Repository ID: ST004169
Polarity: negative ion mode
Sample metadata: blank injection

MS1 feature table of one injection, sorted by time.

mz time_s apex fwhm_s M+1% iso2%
111.0072 816 5.7e4 34 - -
295.0206 816 5.2e4 52 - -
327.2313 816 4.4e4 8 - -
94.0283 816 3.9e4 44 - -
92.0239 818 7.5e4 89 - -
133.0643 818 6.6e4 98 - -
91.0490 818 5.0e4 22 - -
126.0078 818 4.3e4 16 - -
124.9930 819 8.9e4 38 - -
165.9960 819 6.0e4 64 - -
133.0500 819 5.1e4 14 - -
154.9583 819 4.6e4 18 - -
170.9587 819 4.5e4 24 - -
261.1486 822 6.1e4 66 - -
167.0698 822 5.7e4 64 - -
183.9984 822 5.3e4 20 - -
206.0299 824 7.2e4 40 - -
376.0318 824 5.9e4 20 - -
170.0174 825 6.5e4 20 - -
278.0140 825 4.1e4 12 - -
324.0372 827 7.6e4 167 - -
235.9391 827 6.4e4 34 - -
76.9685 827 5.2e4 80 - -
119.0002 827 5.0e4 16 - -
253.0107 827 3.7e4 20 - -
118.0074 829 6.2e4 38 - -
125.0026 831 1.0e5 48 - -
279.0260 831 7.4e4 50 - -
172.1045 831 6.7e4 54 - -
154.9458 831 5.9e4 12 - -
211.1326 831 5.2e4 26 - -
216.9989 831 4.8e4 46 - -
189.0232 831 4.5e4 16 - -
260.0414 831 4.2e4 20 - -
184.0602 831 3.8e4 16 - -
325.1829 833 6.6e4 64 - -
85.0110 833 6.0e4 125 - -
283.0473 833 6.0e4 14 - -
185.0284 833 5.8e4 28 - -
281.0414 833 5.3e4 26 - -
126.0181 833 5.2e4 18 - -
255.2247 833 4.6e4 14 - -
152.9696 833 3.9e4 26 - -
222.0407 835 1.8e5 30 - -
235.0096 835 1.1e5 104 - -
116.9814 835 7.9e4 92 - -
147.0014 835 6.6e4 48 - -
199.0358 835 3.9e4 20 - -
153.0290 838 6.0e4 26 - -
194.9816 838 5.7e4 30 - -
266.0210 838 5.4e4 66 - -
111.0073 838 5.4e4 51 - -
293.0531 838 4.4e4 20 - -
149.0083 838 4.1e4 18 - -
213.1119 840 9.1e4 106 - -
205.1585 840 7.1e4 216 - -
229.1432 840 6.8e4 16 - -
238.0359 840 6.6e4 122 - -
77.0130 840 5.9e4 26 - -
187.1326 840 5.4e4 44 - -
91.0490 840 5.3e4 22 - -
227.1275 840 4.9e4 22 - -
255.1227 842 6.8e4 26 - -
116.0419 842 6.5e4 62 - -
266.0420 842 6.3e4 12 - -
163.0749 842 5.0e4 10 - -
110.0709 842 5.0e4 18 - -
177.0905 844 5.3e4 28 - -
160.0601 844 4.5e4 28 - -
149.9876 846 8.5e4 38 - -
168.0298 846 7.1e4 88 - -
197.0300 846 5.4e4 24 - -
225.0235 846 4.6e4 28 - -
242.1750 846 4.4e4 20 - -
141.0290 846 4.0e4 22 - -
74.9923 848 1.8e5 672 - -
156.9416 848 1.0e5 280 - -
228.2037 850 7.2e4 42 - -
213.0174 850 6.8e4 68 - -
316.0421 850 6.0e4 69 - -
322.0304 850 5.1e4 26 - -
118.0395 850 4.9e4 24 - -
328.9236 851 1.3e5 142 - -
250.9465 851 1.2e5 82 - -
253.0105 851 6.1e4 24 - -
122.9920 854 9.0e4 149 - -
269.2476 854 8.2e4 95 - -
257.1020 854 7.7e4 83 - -
121.0644 854 7.3e4 68 - -
206.0300 854 5.2e4 26 - -
132.9828 854 4.1e4 22 - -
260.8726 856 1.0e5 18 - -
160.0601 856 7.1e4 29 - -
118.9407 856 6.8e4 24 - -
220.0100 856 4.9e4 22 - -
104.0338 858 5.4e4 30 - -
170.9588 858 4.8e4 22 - -
115.0022 858 3.6e4 10 - -
183.0647 860 6.1e4 60 - -
127.0496 860 5.7e4 24 - -
88.0470 860 4.9e4 14 - -
102.0262 862 6.5e4 70 - -
133.0855 862 5.3e4 71 - -
168.1015 862 5.1e4 42 - -
187.0599 862 4.4e4 18 - -
153.0906 864 8.9e4 253 - -
111.0436 864 8.6e4 28 - -
192.0037 864 7.8e4 90 - -
118.0074 864 7.1e4 22 - -
281.0417 864 4.5e4 24 - -
91.0296 866 1.4e5 24 - -
124.9930 866 1.0e5 73 - -
139.0498 866 8.2e4 95 - -
160.5104 866 7.7e4 30 - -
227.1276 866 6.8e4 79 - -
88.9865 866 6.4e4 111 - -
239.1277 866 5.7e4 91 - -
118.0211 866 5.1e4 28 - -
185.0284 866 4.9e4 18 - -
110.0708 866 4.7e4 16 - -
261.0156 866 3.9e4 12 - -
111.9359 868 7.7e4 79 - -
138.9424 868 4.4e4 20 - -
136.0082 870 1.2e5 40 - -
124.0020 870 6.2e4 22 - -
325.1829 870 5.4e4 26 - -
178.0244 870 4.7e4 32 - -
129.0177 870 4.4e4 20 - -
125.0026 872 8.3e4 63 - -
125.0957 872 7.8e4 408 - -
200.9105 872 5.5e4 20 - -
117.0672 872 4.5e4 24 - -
140.9640 874 9.8e4 299 - -
250.0354 874 7.5e4 207 - -
135.0014 874 6.6e4 18 - -
118.0073 874 5.9e4 18 - -
156.0062 876 8.5e4 61 - -
255.1227 876 6.7e4 63 - -
229.1067 876 5.5e4 32 - -
77.0130 876 4.0e4 18 - -
96.9586 878 6.9e4 202 - -
168.0298 878 6.8e4 157 - -
340.0935 878 5.7e4 101 - -
227.1640 878 5.0e4 22 - -
97.0392 878 4.8e4 28 - -
180.0581 878 4.5e4 12 - -
318.8566 880 1.1e5 16 - -
141.9362 880 6.0e4 16 - -
321.0463 880 5.4e4 37 - -
194.9510 880 4.4e4 16 - -
136.0083 882 1.3e5 73 - -
194.9815 882 4.8e4 12 - -
184.0601 882 4.7e4 14 - -
97.0280 884 7.4e4 63 - -
183.0648 884 5.5e4 22 - -
327.2313 884 5.2e4 18 - -
288.0266 884 5.1e4 18 - -
228.2037 884 5.0e4 12 - -
181.0235 884 4.9e4 26 - -
220.0101 884 4.9e4 10 - -
243.1226 884 4.9e4 79 - -
201.9880 884 3.9e4 16 - -
112.0137 886 5.6e4 63 - -
88.0470 886 5.3e4 35 - -
295.0206 886 3.9e4 16 - -
132.0552 888 1.5e5 20 - -
224.9292 888 6.9e4 75 - -
192.0036 888 6.4e4 12 - -
173.0442 888 6.2e4 67 - -
124.0010 888 6.1e4 26 - -
299.0423 888 5.7e4 116 - -
207.9989 888 5.6e4 43 - -
149.9998 890 1.6e5 83 - -
180.0651 890 4.9e4 71 - -
94.0283 890 4.7e4 14 - -
149.9867 892 9.5e4 33 - -
136.0093 892 8.3e4 20 - -
136.9411 892 8.2e4 129 - -
214.0609 892 6.8e4 216 - -
129.0178 892 5.6e4 29 - -
100.9865 892 5.6e4 55 - -
148.0501 892 5.3e4 18 - -
147.0015 892 4.2e4 22 - -
180.0068 892 4.0e4 22 - -
174.5046 892 3.8e4 20 - -
216.0037 892 3.8e4 14 - -
243.9990 894 5.8e4 27 - -
135.0491 894 5.3e4 413 - -
305.0316 896 6.2e4 18 - -
271.1177 898 6.8e4 87 - -
225.0041 898 4.7e4 49 - -
155.9923 898 4.7e4 16 - -
180.9566 900 1.5e5 93 - -
253.2162 900 5.9e4 29 - -
361.0940 900 5.3e4 43 - -
148.0599 900 4.8e4 35 - -
325.1825 900 4.0e4 14 - -
197.0302 900 3.8e4 17 - -
254.9180 902 6.1e4 101 - -
227.0913 902 5.6e4 43 - -
